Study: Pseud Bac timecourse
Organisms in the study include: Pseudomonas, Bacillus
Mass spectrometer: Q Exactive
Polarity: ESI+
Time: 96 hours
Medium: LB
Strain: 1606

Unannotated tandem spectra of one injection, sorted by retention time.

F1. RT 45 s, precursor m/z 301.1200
m/z (Th), I
86.0966, 3
138.0526, 16
183.1491, 3
184.1527, 4
187.1076, 3
188.1112, 4
204.0633, 66
212.1476, 3
301.1157, 100

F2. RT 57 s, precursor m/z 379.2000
m/z (Th), I
151.0479, 10
152.0318, 7
169.0585, 24
230.0898, 4
248.1006, 52
249.0850, 3
266.1110, 75
343.1749, 6
361.1854, 10
379.1956, 100

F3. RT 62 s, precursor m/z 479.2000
m/z (Th), I
138.0527, 12
154.0840, 11
251.1003, 50
251.1366, 100

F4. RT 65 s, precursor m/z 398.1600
m/z (Th), I
124.0369, 8
152.0323, 6
154.0832, 5
156.0268, 10
170.0423, 14
188.0349, 5
203.0789, 7
221.0898, 50
267.0524, 3
267.0798, 20
268.0421, 8
269.1125, 6
283.1261, 14
285.0661, 77
307.1494, 14
334.1737, 67
380.1550, 4
398.1571, 100

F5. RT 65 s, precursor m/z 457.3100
m/z (Th), I
86.0965, 35
116.0706, 99
229.1547, 100

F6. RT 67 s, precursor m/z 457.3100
m/z (Th), I
86.0966, 35
116.0706, 92
229.1548, 100

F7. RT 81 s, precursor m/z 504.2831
m/z (Th), I
86.0965, 34
116.0706, 100
229.1548, 96

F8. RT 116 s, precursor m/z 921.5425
m/z (Th), I
127.0869, 5
155.0816, 49
183.1493, 50
230.1137, 35
240.1703, 11
252.1344, 20
337.2234, 56
365.2184, 32
594.3251, 100

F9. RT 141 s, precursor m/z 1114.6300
m/z (Th), I
87.0554, 7
113.9246, 5
118.0000, 5
183.1495, 9
212.1034, 21
226.8956, 4
229.1548, 59
308.1644, 4
309.1473, 5
440.2501, 6
462.2289, 6
553.3350, 100
562.3227, 20
575.3165, 96
752.3389, 5

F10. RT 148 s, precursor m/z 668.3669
m/z (Th), I
167.0817, 11
183.1492, 5
184.1081, 12
195.0765, 9
201.1233, 6
212.1031, 62
229.1549, 100
309.1446, 6
439.1992, 9
440.2000, 11
440.2513, 43
539.2703, 17
650.3029, 8

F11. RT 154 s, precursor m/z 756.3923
m/z (Th), I
86.0966, 1
229.1549, 1
274.1536, 2
292.1259, 2
316.1641, 1
336.1532, 4
435.2204, 2
459.2211, 4
545.2847, 3
546.2833, 4
556.2742, 11
595.3213, 7
611.3148, 2
613.2946, 7
639.3134, 2
657.3224, 24
712.3687, 3
756.3916, 100

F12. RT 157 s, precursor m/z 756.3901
m/z (Th), I
183.1493, 1
292.1271, 1
336.1541, 4
435.2208, 2
459.2245, 3
546.2846, 4
556.2760, 11
595.3197, 5
611.3158, 1
613.2933, 6
639.3152, 3
657.3221, 24
712.3646, 2
756.3912, 100

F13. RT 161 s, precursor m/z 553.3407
m/z (Th), I
86.0966, 7
126.0553, 4
200.1393, 13
229.1548, 58
326.2075, 100
440.1987, 6

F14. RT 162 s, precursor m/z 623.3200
m/z (Th), I
183.1494, 1
296.1371, 7
322.1734, 2
324.1323, 1
342.1421, 6
439.1958, 23
506.2737, 19
534.2690, 1
552.2790, 24
623.3166, 100

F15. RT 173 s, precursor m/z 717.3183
m/z (Th), I
164.0883, 2
183.1497, 4
201.1239, 3
202.8782, 2
344.1596, 11
368.1582, 4
396.1520, 10
447.7425, 3
467.2288, 5
576.5100, 3
614.2964, 3
717.3216, 100

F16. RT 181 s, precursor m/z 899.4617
m/z (Th), I
347.2058, 11
386.1465, 6
404.1562, 37
446.2734, 11
503.2259, 11
855.4360, 100
899.4622, 95

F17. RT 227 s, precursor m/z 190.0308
m/z (Th), I
94.7909, 3
120.0444, 17
125.6556, 3
148.7211, 3
153.6322, 4
163.0213, 12
190.0322, 100

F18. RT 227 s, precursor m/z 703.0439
m/z (Th), I
128.0530, 24
146.0272, 8
172.0428, 23
190.0321, 12
325.0676, 100

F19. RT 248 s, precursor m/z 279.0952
m/z (Th), I
80.9481, 7
100.0217, 15
149.0233, 2
180.0483, 2
201.0467, 2
219.0574, 24
279.0938, 100

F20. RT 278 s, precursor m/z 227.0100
m/z (Th), I
90.9768, 7
156.0683, 52
164.0264, 8
191.0372, 100
192.0450, 32

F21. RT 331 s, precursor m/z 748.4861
m/z (Th), I
95.0856, 4
124.9379, 11
167.9798, 33
184.0735, 41
185.0772, 9
185.9902, 13
228.0997, 2
259.7173, 2
301.2111, 9
349.1023, 3
415.2229, 9
427.2231, 13
437.2019, 4
449.2049, 5
481.4001, 3
492.2442, 13
576.5081, 15
748.4863, 100

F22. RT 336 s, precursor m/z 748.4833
m/z (Th), I
86.0966, 5
124.9377, 16
142.9484, 2
167.9797, 37
176.9924, 2
184.0736, 41
185.0777, 9
185.9906, 10
301.2109, 6
313.2102, 2
415.2233, 6
427.2209, 11
449.2031, 10
480.2432, 4
492.2464, 9
576.5062, 5
705.4422, 6
748.4864, 100

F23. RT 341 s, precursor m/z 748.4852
m/z (Th), I
96.1015, 2
124.9377, 12
167.9802, 33
176.9931, 3
184.0738, 14
185.9907, 12
234.8263, 2
391.2192, 2
415.2208, 4
427.2207, 13
449.2058, 5
492.2455, 8
524.9554, 2
576.5106, 3
691.8700, 2
748.4876, 100

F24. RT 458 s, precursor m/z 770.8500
m/z (Th), I
90.9766, 35
158.9643, 50
195.0027, 10
226.9515, 100
226.9729, 4
362.9271, 20
430.9153, 10

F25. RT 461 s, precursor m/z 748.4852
m/z (Th), I
124.9376, 15
142.9479, 3
167.9798, 34
176.9926, 6
184.0737, 2
185.9904, 13
226.0220, 3
301.2114, 7
313.2104, 3
415.2227, 7
427.2216, 14
437.2029, 5
449.2035, 8
480.2433, 3
492.2469, 10
705.4457, 4
748.4867, 100

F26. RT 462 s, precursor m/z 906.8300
m/z (Th), I
90.9767, 30
158.9642, 48
226.9517, 100
294.9395, 5
362.9265, 25
430.9140, 21

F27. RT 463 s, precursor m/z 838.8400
m/z (Th), I
90.9767, 28
158.9642, 44
226.9517, 100
294.9370, 5
362.9267, 29
430.9142, 24
